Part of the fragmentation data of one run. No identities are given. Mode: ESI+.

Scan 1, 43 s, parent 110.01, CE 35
strong (>30%): 67.88 81.44 83.85 91.03 94.90
medium (5-30%): 68.84 69.85 82.43 95.91 100.47 102.31 102.95
weak (<5%): 56.89 57.91 70.84 89.26 92.70 99.53

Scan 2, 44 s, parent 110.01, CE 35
strong (>30%): 109.78
weak (<5%): 65.84 81.87 89.32

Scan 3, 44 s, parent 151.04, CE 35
strong (>30%): 109.78
weak (<5%): 127.85 150.84

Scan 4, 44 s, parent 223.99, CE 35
strong (>30%): 182.81
medium (5-30%): 200.75

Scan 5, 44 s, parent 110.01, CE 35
strong (>30%): 67.84 83.83 94.87
medium (5-30%): 68.86 81.47 82.84 90.74 91.41 95.87 100.35 102.85
weak (<5%): 56.92 67.14 69.88 70.85 92.59 99.70 106.07

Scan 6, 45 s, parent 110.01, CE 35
strong (>30%): 109.77
weak (<5%): 65.81 68.89 87.96 89.34

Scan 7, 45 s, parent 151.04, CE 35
strong (>30%): 109.82
weak (<5%): 127.74 150.78

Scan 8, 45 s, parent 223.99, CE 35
strong (>30%): 182.85
medium (5-30%): 200.74
weak (<5%): 223.92

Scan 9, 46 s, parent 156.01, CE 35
strong (>30%): 109.80
medium (5-30%): 155.98
weak (<5%): 127.74

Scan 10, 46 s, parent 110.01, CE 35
strong (>30%): 109.79
weak (<5%): 65.73 81.87 89.32

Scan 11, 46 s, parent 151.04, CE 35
strong (>30%): 109.78
weak (<5%): 127.80 150.84

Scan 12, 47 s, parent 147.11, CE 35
strong (>30%): 129.90
medium (5-30%): 129.19

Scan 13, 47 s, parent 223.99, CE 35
strong (>30%): 182.85
medium (5-30%): 200.78 223.94
weak (<5%): 177.87 203.23 205.94

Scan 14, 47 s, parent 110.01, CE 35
strong (>30%): 109.77
weak (<5%): 65.80 89.35 100.89

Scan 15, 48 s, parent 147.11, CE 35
strong (>30%): 129.93
medium (5-30%): 129.17
weak (<5%): 146.93

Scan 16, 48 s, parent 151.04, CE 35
strong (>30%): 109.78
weak (<5%): 127.83 150.91

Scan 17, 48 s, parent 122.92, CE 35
strong (>30%): 122.70
weak (<5%): 81.87 84.98 101.88 106.86

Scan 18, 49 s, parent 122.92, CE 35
strong (>30%): 122.74
weak (<5%): 73.01 81.92 87.01 104.91

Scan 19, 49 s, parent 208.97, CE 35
strong (>30%): 208.87
medium (5-30%): 122.81 124.72 190.92 191.93

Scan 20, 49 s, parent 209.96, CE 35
strong (>30%): 192.78 209.78
medium (5-30%): 94.80 192.11

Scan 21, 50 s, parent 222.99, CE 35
strong (>30%): 222.84
medium (5-30%): 204.89
weak (<5%): 205.95

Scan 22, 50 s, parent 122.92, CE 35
strong (>30%): 122.69
weak (<5%): 95.06 97.04 101.14 105.10 110.90

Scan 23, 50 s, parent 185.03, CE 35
strong (>30%): 166.90
medium (5-30%): 167.94

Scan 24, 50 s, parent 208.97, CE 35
strong (>30%): 208.85
medium (5-30%): 190.93 191.88
weak (<5%): 122.89 124.75

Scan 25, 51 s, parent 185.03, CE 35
strong (>30%): 166.89
medium (5-30%): 167.92

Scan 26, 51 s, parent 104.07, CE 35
strong (>30%): 85.85 86.75 103.84

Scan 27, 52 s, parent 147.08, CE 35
strong (>30%): 129.84
medium (5-30%): 146.90

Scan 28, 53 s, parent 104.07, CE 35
strong (>30%): 85.86 86.77 103.82

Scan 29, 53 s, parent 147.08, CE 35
strong (>30%): 129.82
medium (5-30%): 146.96

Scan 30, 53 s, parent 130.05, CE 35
strong (>30%): 83.82 129.86
weak (<5%): 101.94

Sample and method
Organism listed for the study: Solanum lycopersicum
Instrument: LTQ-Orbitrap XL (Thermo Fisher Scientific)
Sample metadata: tissue: fruit; isolate: KTP001; organism: Solanum lycopersicum
Study: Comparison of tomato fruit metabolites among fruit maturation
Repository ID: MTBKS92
